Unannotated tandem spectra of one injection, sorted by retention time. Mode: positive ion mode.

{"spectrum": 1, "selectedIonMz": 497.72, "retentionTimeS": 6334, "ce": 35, "productMz": [131.75, 320.02, 392.79, 425.06, 434.08, 443.95, 451.89, 479.94], "int": [22, 16, 15, 25, 100, 63, 16, 81]}

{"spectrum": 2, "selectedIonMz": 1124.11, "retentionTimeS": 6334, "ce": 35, "productMz": [723.64, 835.42, 1064.34], "int": [49, 21, 100]}

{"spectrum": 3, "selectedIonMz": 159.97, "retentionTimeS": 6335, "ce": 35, "productMz": [153.69], "int": [100]}

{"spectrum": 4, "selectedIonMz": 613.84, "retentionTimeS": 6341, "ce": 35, "productMz": [193.34, 549.60], "int": [74, 100]}

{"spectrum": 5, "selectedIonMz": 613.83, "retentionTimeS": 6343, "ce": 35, "productMz": [413.97], "int": [100]}

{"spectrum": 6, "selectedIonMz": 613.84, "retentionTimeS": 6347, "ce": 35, "productMz": [513.32], "int": [100]}

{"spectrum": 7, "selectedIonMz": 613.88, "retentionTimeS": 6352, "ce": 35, "productMz": [181.07, 480.37], "int": [11, 100]}

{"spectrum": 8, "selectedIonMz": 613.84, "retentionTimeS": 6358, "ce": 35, "productMz": [497.41], "int": [100]}

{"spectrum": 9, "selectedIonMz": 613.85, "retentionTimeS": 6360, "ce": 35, "productMz": [405.10, 419.36, 427.86], "int": [100, 49, 54]}

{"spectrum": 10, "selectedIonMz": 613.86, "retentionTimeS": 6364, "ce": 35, "productMz": [477.59], "int": [100]}

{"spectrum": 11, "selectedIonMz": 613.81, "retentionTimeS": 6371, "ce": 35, "productMz": [550.31], "int": [100]}

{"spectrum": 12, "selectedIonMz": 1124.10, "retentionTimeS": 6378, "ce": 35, "productMz": [350.17, 774.38, 881.41], "int": [41, 100, 63]}

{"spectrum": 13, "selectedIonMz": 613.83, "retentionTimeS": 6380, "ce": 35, "productMz": [234.03], "int": [100]}

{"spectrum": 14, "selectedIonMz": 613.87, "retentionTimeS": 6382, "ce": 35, "productMz": [199.91, 447.85], "int": [100, 61]}

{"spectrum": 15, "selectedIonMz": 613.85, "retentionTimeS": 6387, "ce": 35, "productMz": [258.71], "int": [100]}

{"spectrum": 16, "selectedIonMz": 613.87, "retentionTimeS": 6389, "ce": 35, "productMz": [386.52], "int": [100]}

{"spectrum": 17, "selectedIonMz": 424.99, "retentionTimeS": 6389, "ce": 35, "productMz": [155.24, 350.82], "int": [88, 100]}

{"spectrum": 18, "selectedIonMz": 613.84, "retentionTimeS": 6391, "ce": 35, "productMz": [355.37], "int": [100]}

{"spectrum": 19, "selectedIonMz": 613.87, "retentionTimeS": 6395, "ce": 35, "productMz": [575.01], "int": [100]}

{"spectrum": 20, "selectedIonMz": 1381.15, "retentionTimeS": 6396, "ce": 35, "productMz": [756.11, 1095.89, 1130.47], "int": [100, 33, 61]}

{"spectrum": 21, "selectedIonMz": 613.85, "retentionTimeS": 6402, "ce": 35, "productMz": [227.96, 336.77], "int": [100, 52]}

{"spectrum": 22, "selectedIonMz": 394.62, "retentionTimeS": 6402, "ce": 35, "productMz": [275.49], "int": [100]}

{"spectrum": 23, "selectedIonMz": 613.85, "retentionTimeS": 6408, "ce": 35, "productMz": [381.79], "int": [100]}

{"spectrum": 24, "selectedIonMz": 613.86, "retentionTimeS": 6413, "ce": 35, "productMz": [204.09], "int": [100]}

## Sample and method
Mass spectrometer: LTQ-FT (Thermo Fisher Scientific)
Sample: a blank or control run
Project: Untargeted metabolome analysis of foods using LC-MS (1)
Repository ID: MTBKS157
